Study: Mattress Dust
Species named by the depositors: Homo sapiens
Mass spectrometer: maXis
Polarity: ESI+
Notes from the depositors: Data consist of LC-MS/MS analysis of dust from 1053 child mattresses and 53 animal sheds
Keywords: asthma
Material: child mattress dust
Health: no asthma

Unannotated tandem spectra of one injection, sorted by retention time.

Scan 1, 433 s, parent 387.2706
m/z 136.9219[78], 254.2494[114], 255.2466[51], 268.2613[230], 323.1175[66], 341.1245[48], 387.2700[1000].

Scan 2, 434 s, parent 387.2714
m/z 136.9221[99], 154.9283[48], 254.2437[107], 268.2601[118], 305.1034[62], 387.2713[1000].

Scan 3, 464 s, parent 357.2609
m/z 102.0540[53], 130.0491[193], 148.0600[175], 149.0611[25], 357.2603[1000].

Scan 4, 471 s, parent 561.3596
m/z 437.1820[40], 561.3589[1000].

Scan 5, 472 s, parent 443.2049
m/z 142.9368[185], 195.0628[56], 363.2439[87], 364.2499[57], 443.2041[1000].

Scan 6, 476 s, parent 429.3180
m/z 323.3102[115], 324.3232[40], 429.3182[1000].

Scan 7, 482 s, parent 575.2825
m/z 455.3407[104], 495.3263[38], 575.2834[1000].

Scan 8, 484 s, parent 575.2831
m/z 455.3343[100], 495.3283[67], 575.2808[1000].

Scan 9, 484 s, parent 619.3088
m/z 499.3613[95], 619.3094[1000].

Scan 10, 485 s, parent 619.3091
m/z 499.3599[54], 500.3671[46], 539.3403[31], 619.3080[1000].

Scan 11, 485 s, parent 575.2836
m/z 455.3340[79], 495.3280[51], 575.2832[1000].

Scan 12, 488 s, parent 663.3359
m/z 543.3866[84], 544.3821[22], 561.3961[11], 563.3953[17], 663.3354[1000].

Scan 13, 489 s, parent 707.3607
m/z 587.4106[27], 588.4240[14], 605.4221[18], 606.4273[28], 607.4270[22], 707.3619[1000].

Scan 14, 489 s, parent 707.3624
m/z 587.4116[31], 588.4118[13], 605.4311[25], 606.4303[16], 607.4283[25], 707.3627[1000].

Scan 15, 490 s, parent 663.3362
m/z 543.3937[81], 663.3346[1000].

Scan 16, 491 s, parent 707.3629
m/z 588.4237[53], 707.3625[1000].

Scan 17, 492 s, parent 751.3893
m/z 649.4419[58], 651.4556[54], 751.3887[1000].

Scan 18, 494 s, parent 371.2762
m/z 268.2679[18], 310.3093[145], 311.3122[43], 354.3408[30], 355.3293[15], 371.2755[1000].

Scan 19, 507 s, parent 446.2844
m/z 144.0776[137], 446.2870[1000].

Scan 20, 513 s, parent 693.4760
m/z 693.3697[7], 693.4754[1000].

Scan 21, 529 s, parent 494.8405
m/z 133.0853[1000], 144.0770[819], 166.0872[494], 178.1146[584], 221.1348[461], 243.1167[724], 333.1919[823], 377.2131[580], 419.2166[461], 427.2126[622].

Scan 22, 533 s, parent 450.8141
m/z 133.0850[60], 144.0750[32], 177.1096[55], 333.1801[40], 369.2957[1000], 370.2990[272].

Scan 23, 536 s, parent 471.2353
m/z 142.9375[133], 391.2864[98], 471.2364[1000].

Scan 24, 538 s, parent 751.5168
m/z 751.5148[1000].

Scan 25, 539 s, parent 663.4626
m/z 663.4647[1000].

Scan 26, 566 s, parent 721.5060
m/z 721.5057[1000].

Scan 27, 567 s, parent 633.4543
m/z 633.4540[1000].

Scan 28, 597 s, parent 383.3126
m/z 324.3622[82], 338.3758[195], 350.3764[135], 368.3885[690], 383.3116[1000].

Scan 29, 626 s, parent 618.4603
m/z 617.4583[1000], 618.4626[409].

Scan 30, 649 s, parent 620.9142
m/z 133.0844[85], 377.2094[64], 620.9088[1000].

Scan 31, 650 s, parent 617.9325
m/z 133.0846[1000], 144.0751[552], 175.0994[370], 177.1106[623], 188.1019[687], 221.1332[304], 333.1842[239], 377.2147[300], 421.2372[271], 557.4023[345], 569.3168[280], 613.3344[252], 615.4460[720].

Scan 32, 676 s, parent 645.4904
m/z 645.4908[1000].

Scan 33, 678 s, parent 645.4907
m/z 643.4681[19], 645.4894[1000].

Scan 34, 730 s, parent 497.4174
m/z 250.2479[35], 497.4170[1000].
